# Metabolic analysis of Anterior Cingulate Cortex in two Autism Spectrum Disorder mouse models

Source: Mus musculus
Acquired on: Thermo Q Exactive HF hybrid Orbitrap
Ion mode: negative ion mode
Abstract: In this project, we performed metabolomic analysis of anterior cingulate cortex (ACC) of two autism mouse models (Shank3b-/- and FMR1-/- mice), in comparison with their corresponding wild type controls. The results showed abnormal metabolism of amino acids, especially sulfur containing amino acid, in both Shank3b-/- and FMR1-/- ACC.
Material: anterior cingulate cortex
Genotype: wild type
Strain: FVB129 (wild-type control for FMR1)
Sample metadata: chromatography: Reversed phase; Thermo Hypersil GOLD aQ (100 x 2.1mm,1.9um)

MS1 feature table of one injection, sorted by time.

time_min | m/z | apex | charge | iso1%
14.79 | 601.3639 | 6.0e5 | - | -
14.79 | 445.2402 | 5.2e5 | 1 | 33
14.79 | 494.3263 | 4.3e5 | - | -
14.79 | 313.2210 | 4.2e5 | - | -
14.79 | 307.0424 | 3.8e5 | - | -
14.79 | 138.5906 | 3.6e5 | - | -
14.79 | 491.2399 | 3.6e5 | - | -
14.79 | 276.0539 | 3.3e5 | - | -
14.79 | 141.9289 | 2.9e5 | - | -
14.79 | 203.9462 | 2.9e5 | - | -
14.79 | 532.3002 | 2.7e5 | - | -
14.79 | 277.0507 | 2.7e5 | - | -
14.79 | 418.2471 | 2.7e5 | - | -
14.79 | 234.0426 | 2.7e5 | - | -
14.79 | 338.2704 | 2.5e5 | - | -
14.79 | 114.9344 | 2.5e5 | - | -
14.79 | 377.2321 | 2.4e5 | - | -
14.79 | 175.0207 | 2.4e5 | - | -
14.79 | 138.8382 | 2.4e5 | - | -
14.79 | 431.2187 | 2.3e5 | - | -
14.79 | 731.3099 | 2.1e5 | - | -
14.79 | 374.2401 | 2.1e5 | - | -
14.79 | 730.3103 | 2.1e5 | - | -
14.79 | 197.0227 | 1.9e5 | - | -
14.79 | 348.2465 | 1.9e5 | - | -
14.79 | 536.2368 | 1.6e5 | - | -
14.79 | 621.3606 | 1.4e5 | - | -
14.79 | 229.9428 | 1.4e5 | - | -
14.79 | 395.0860 | 1.3e5 | - | -
14.79 | 754.5770 | 1.2e5 | - | -
14.81 | 343.1406 | 1.1e6 | 1 | 25
14.81 | 159.9394 | 9.7e5 | - | -
14.81 | 435.1339 | 6.6e5 | 1 | 35
14.81 | 444.2435 | 6.2e5 | - | -
14.81 | 664.3840 | 6.1e5 | - | -
14.81 | 973.6286 | 4.9e5 | - | -
14.81 | 353.2159 | 4.8e5 | - | -
14.81 | 554.5853 | 4.6e5 | - | -
14.81 | 305.0491 | 4.2e5 | - | -
14.81 | 645.3901 | 4.0e5 | - | -
14.81 | 130.0175 | 4.0e5 | - | -
14.81 | 488.2505 | 3.9e5 | - | -
14.81 | 431.1548 | 3.9e5 | - | -
14.81 | 174.9514 | 3.7e5 | - | -
14.81 | 387.1477 | 3.6e5 | - | -
14.81 | 951.4699 | 3.5e5 | - | -
14.81 | 233.0435 | 3.5e5 | - | -
14.81 | 489.2484 | 3.4e5 | - | -
14.81 | 163.0402 | 3.1e5 | - | -
14.81 | 323.2598 | 2.9e5 | - | -
14.81 | 443.2471 | 2.9e5 | - | -
14.81 | 487.2541 | 2.7e5 | - | -
14.81 | 162.0438 | 2.4e5 | - | -
14.81 | 689.4174 | 2.3e5 | - | -
14.81 | 420.2436 | 2.3e5 | - | -
14.81 | 265.0303 | 2.3e5 | - | -
14.81 | 430.1586 | 2.0e5 | - | -
14.81 | 231.0506 | 1.9e5 | - | -
14.81 | 376.2362 | 1.9e5 | - | -
14.81 | 462.2548 | 1.8e5 | - | -
14.81 | 223.0191 | 1.6e5 | - | -
14.81 | 235.0393 | 1.6e5 | - | -
14.82 | 696.4110 | 8.5e5 | 1 | 44
14.82 | 358.2965 | 8.0e5 | - | -
14.82 | 298.2755 | 6.7e5 | - | -
14.82 | 536.3001 | 4.9e5 | - | -
14.82 | 161.9359 | 4.0e5 | - | -
14.82 | 712.4417 | 3.5e5 | - | -
14.82 | 149.0244 | 2.7e5 | - | -
14.82 | 250.1450 | 2.6e5 | - | -
14.82 | 562.3160 | 2.4e5 | - | -
14.82 | 664.4201 | 2.3e5 | - | -
14.82 | 585.3056 | 2.3e5 | - | -
14.82 | 196.0264 | 2.2e5 | - | -
14.82 | 150.0237 | 1.9e5 | - | -
14.82 | 176.0201 | 1.8e5 | - | -
14.84 | 710.4263 | 9.4e5 | 1 | 44
14.84 | 678.3995 | 6.5e5 | 1 | 39
14.84 | 788.5462 | 4.8e5 | - | -
14.84 | 421.1365 | 4.6e5 | - | -
14.84 | 680.4149 | 4.6e5 | - | -
14.84 | 766.4530 | 3.4e5 | - | -
14.84 | 931.5005 | 3.2e5 | - | -
14.84 | 146.0251 | 3.1e5 | - | -
14.84 | 325.2749 | 2.8e5 | - | -
14.84 | 419.2440 | 2.8e5 | - | -
14.84 | 618.3785 | 2.4e5 | - | -
14.84 | 217.8543 | 2.0e5 | - | -
14.84 | 635.3767 | 1.7e5 | - | -
14.84 | 947.4976 | 1.3e5 | - | -
14.86 | 352.2860 | 5.3e5 | - | -
14.86 | 602.3474 | 4.3e5 | - | -
14.86 | 842.4830 | 2.6e5 | - | -
14.86 | 746.4263 | 2.1e5 | - | -
14.86 | 832.5708 | 1.6e5 | - | -
14.87 | 552.3320 | 7.1e5 | - | -
14.87 | 928.4827 | 3.1e5 | - | -
14.88 | 641.4646 | 9.0e5 | - | -
14.88 | 946.4947 | 4.0e5 | - | -
14.88 | 174.0246 | 3.0e5 | - | -
